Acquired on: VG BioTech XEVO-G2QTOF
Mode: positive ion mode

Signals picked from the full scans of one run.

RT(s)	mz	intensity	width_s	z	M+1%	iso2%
217	409.126	1.5e2	6	-	-	-
217	401.160	3.5e2	4	1	13	-
217	665.239	2.9e2	4	-	-	-
217	191.142	2.7e2	8	-	-	-
217	484.207	1.4e2	5	-	-	-
218	225.148	2.0e2	2	-	-	-
218	449.094	1.5e2	3	-	-	-
218	356.104	1.2e2	9	-	-	-
218	485.598	2.7e2	4	-	-	-
218	1398.365	2.5e2	2	-	-	-
218	951.235	1.2e2	3	1	85	-
219	373.069	1.5e2	8	-	-	-
219	493.586	4.4e2	4	2	55	-
219	958.704	1.9e2	4	2	143	-
219	477.608	1.5e2	3	-	-	-
219	223.134	1.4e2	4	-	-	-
219	129.090	1.4e2	11	-	-	-
219	485.206	1.2e2	7	-	-	-
220	443.297	3.0e2	4	-	-	-
220	852.276	2.9e2	3	1	50	-
220	391.073	2.3e2	4	-	-	-
220	970.202	1.6e2	4	-	-	-
220	495.586	1.3e2	4	-	-	-
220	666.219	4.5e2	4	1	48	-
220	636.245	3.2e2	4	1	61	-
220	486.098	1.4e2	3	-	-	-
220	165.127	1.2e2	3	-	-	-
221	534.205	3.7e2	5	-	-	-
221	414.178	2.0e2	4	-	-	-
221	183.140	1.5e2	2	-	-	-
221	434.196	1.2e2	7	-	-	-
221	407.076	3.6e2	3	1	20	-
221	834.270	2.4e2	4	-	-	-
221	186.957	1.5e2	4	-	-	-
221	375.149	1.2e2	6	-	-	-
222	444.096	1.4e2	5	-	-	-
222	936.216	1.4e2	7	-	-	-
223	484.195	1.8e2	11	-	-	-
223	506.105	1.8e2	4	-	-	-
223	875.229	1.7e2	9	-	-	-
223	537.209	1.4e2	5	-	-	-
223	816.286	1.2e2	4	-	-	-
224	527.610	2.2e2	5	-	-	-
224	130.967	2.2e2	17	-	-	-
226	163.043	4.4e2	6	-	-	-
226	365.132	2.6e2	5	-	-	-
226	875.198	1.7e2	6	-	-	-
226	295.102	4.4e2	4	-	-	-
226	137.096	3.5e2	3	-	-	-
226	449.112	1.9e2	3	-	-	-
227	549.170	2.2e2	11	1	37	-
227	322.144	1.1e2	9	-	-	-
228	153.126	2.6e2	8	-	-	-
229	165.055	4.1e2	7	-	-	-
229	859.220	1.6e2	5	-	-	-
229	484.218	1.2e2	5	-	-	-
229	209.150	2.5e2	4	-	-	-
229	837.290	1.6e2	5	-	-	-
230	325.071	4.5e2	5	-	-	-
230	169.976	2.5e2	6	-	-	-
230	113.963	1.4e2	3	-	-	-
230	645.191	1.4e2	8	-	-	-
230	517.134	3.3e2	3	-	-	-
230	189.129	2.1e2	4	-	-	-
230	518.136	1.9e2	8	-	-	-
230	645.209	1.6e2	4	-	-	-
231	533.246	2.5e2	5	-	-	-
231	621.252	2.0e2	2	-	-	-
231	666.220	1.6e2	3	-	-	-
231	169.972	1.3e2	10	-	-	-
231	130.049	1.2e2	9	-	-	-
231	135.113	1.1e2	11	-	-	-
232	186.959	2.4e2	7	-	-	-
232	624.276	1.8e2	6	-	-	-
233	573.264	2.3e2	9	-	-	-
233	169.979	1.3e2	8	-	-	-
233	141.959	1.2e2	7	-	-	-
234	917.254	2.1e2	3	-	-	-
234	574.279	2.0e2	4	-	-	-
234	171.991	1.3e2	23	-	-	-
235	627.173	2.8e2	8	-	-	-
235	407.074	1.7e2	8	-	-	-
236	606.259	1.6e2	4	-	-	-
236	579.198	1.2e2	6	-	-	-
237	363.144	4.2e2	4	1	27	-
237	163.133	3.8e2	4	-	-	-
237	571.222	2.8e2	5	-	-	-
237	155.105	1.6e2	7	-	-	-
237	916.278	1.4e2	4	-	-	-
237	131.047	1.2e2	4	-	-	-
237	315.141	3.2e2	5	-	-	-
237	571.208	2.7e2	3	-	-	-
237	173.133	1.4e2	5	-	-	-
237	135.118	1.1e2	3	-	-	-
238	211.134	3.1e2	4	-	-	-
238	240.161	1.8e2	6	-	-	-
238	486.224	1.5e2	5	-	-	-
238	148.063	1.3e2	4	-	-	-
238	235.134	3.3e2	3	-	-	-
238	137.099	2.0e2	2	-	-	-
238	632.204	1.8e2	6	-	-	-
238	128.952	1.8e2	4	-	-	-
238	916.257	2.9e2	1	-	-	-
238	252.084	2.6e2	2	-	-	-
238	363.153	1.9e2	3	-	-	-
238	135.080	1.8e2	1	-	-	-
238	169.084	1.5e2	3	-	-	-
238	251.164	1.2e2	4	-	-	-
238	491.178	1.1e2	4	-	-	-
239	289.161	3.6e2	2	-	-	-
239	227.124	3.0e2	6	-	-	-
239	476.198	2.7e2	1	-	-	-
239	947.285	1.6e2	3	-	-	-
239	650.233	2.6e2	3	-	-	-
239	345.158	2.3e2	4	-	-	-
239	711.285	2.0e2	5	-	-	-
239	632.219	1.7e2	3	-	-	-
239	121.101	1.5e2	4	-	-	-
239	141.090	1.5e2	9	-	-	-
239	311.125	1.5e2	3	-	-	-
239	445.153	1.5e2	4	-	-	-
239	227.156	1.3e2	4	-	-	-
239	503.190	2.7e2	4	-	-	-
239	186.956	2.4e2	3	-	-	-
239	130.051	1.7e2	2	-	-	-
239	158.001	1.6e2	2	-	-	-
239	182.987	1.5e2	7	-	-	-
239	154.990	1.4e2	7	-	-	-
240	322.150	2.5e2	4	-	-	-
240	932.255	1.4e2	2	-	-	-
240	417.151	1.4e2	5	-	-	-
240	182.984	2.3e2	4	-	-	-
240	177.059	2.0e2	4	-	-	-
240	227.168	1.3e2	5	-	-	-
240	974.236	1.2e2	4	-	-	-
240	210.152	1.2e2	4	-	-	-
241	583.158	3.8e2	4	1	17	-
241	191.139	3.5e2	4	-	-	-
241	857.344	1.7e2	4	-	-	-
241	147.117	1.4e2	14	-	-	-
242	446.181	3.7e2	6	-	-	-
242	112.018	2.2e2	5	-	-	-
242	891.331	1.5e2	2	-	-	-
242	612.175	1.2e2	3	-	-	-
242	855.310	1.5e2	4	-	-	-
242	839.295	1.2e2	4	-	-	-
243	652.248	4.4e2	2	-	-	-
243	648.205	2.6e2	4	-	-	-
243	932.242	2.3e2	3	-	-	-
243	210.156	1.2e2	5	-	-	-
243	182.191	3.4e2	5	-	-	-
243	325.073	1.4e2	3	-	-	-
243	516.189	1.4e2	5	-	-	-
244	609.158	1.4e2	4	-	-	-
244	147.929	1.3e2	7	-	-	-
245	476.192	1.8e2	6	-	-	-
245	141.957	1.5e2	8	-	-	-
246	289.065	2.9e2	6	-	-	-
246	434.263	2.1e2	4	-	-	-
246	951.133	1.6e2	5	-	-	-
247	110.019	4.0e2	10	-	-	-
247	133.100	2.9e2	6	-	-	-
247	182.984	2.5e2	6	-	-	-
247	371.209	1.9e2	4	-	-	-
247	355.112	1.3e2	9	-	-	-
247	666.213	1.2e2	6	-	-	-
248	447.097	4.2e2	6	-	-	-
250	448.098	4.0e2	5	-	-	-
250	205.121	1.3e2	6	-	-	-
250	821.288	2.6e2	5	-	-	-
250	448.111	2.4e2	6	-	-	-
250	314.142	1.1e2	9	-	-	-
251	671.167	4.4e2	2	-	-	-
251	653.151	2.8e2	5	-	-	-
251	822.301	1.7e2	3	-	-	-
251	604.253	1.4e2	10	-	-	-
251	484.206	1.2e2	5	-	-	-
251	373.141	1.2e2	5	-	-	-
251	153.125	1.1e2	4	-	-	-
252	344.153	3.4e2	3	-	-	-
253	837.294	3.6e2	4	-	-	-
253	582.231	3.0e2	4	-	-	-
253	613.174	1.9e2	5	-	-	-
253	128.949	1.8e2	12	-	-	-
253	163.110	1.2e2	7	-	-	-
253	233.115	2.3e2	7	-	-	-
253	355.100	1.6e2	17	-	-	-
253	154.992	1.3e2	7	-	-	-
254	301.034	3.4e2	3	-	-	-
254	527.193	1.7e2	8	-	-	-
254	625.180	1.6e2	5	-	-	-
254	206.046	1.4e2	2	-	-	-
254	435.162	1.3e2	3	-	-	-
254	414.230	1.2e2	3	-	-	-
254	636.252	4.3e2	7	-	-	-
254	357.096	2.5e2	9	-	-	-
255	207.141	2.5e2	7	-	-	-
255	695.288	1.6e2	7	-	-	-
255	175.146	1.2e2	10	-	-	-
256	233.118	2.6e2	7	-	-	-
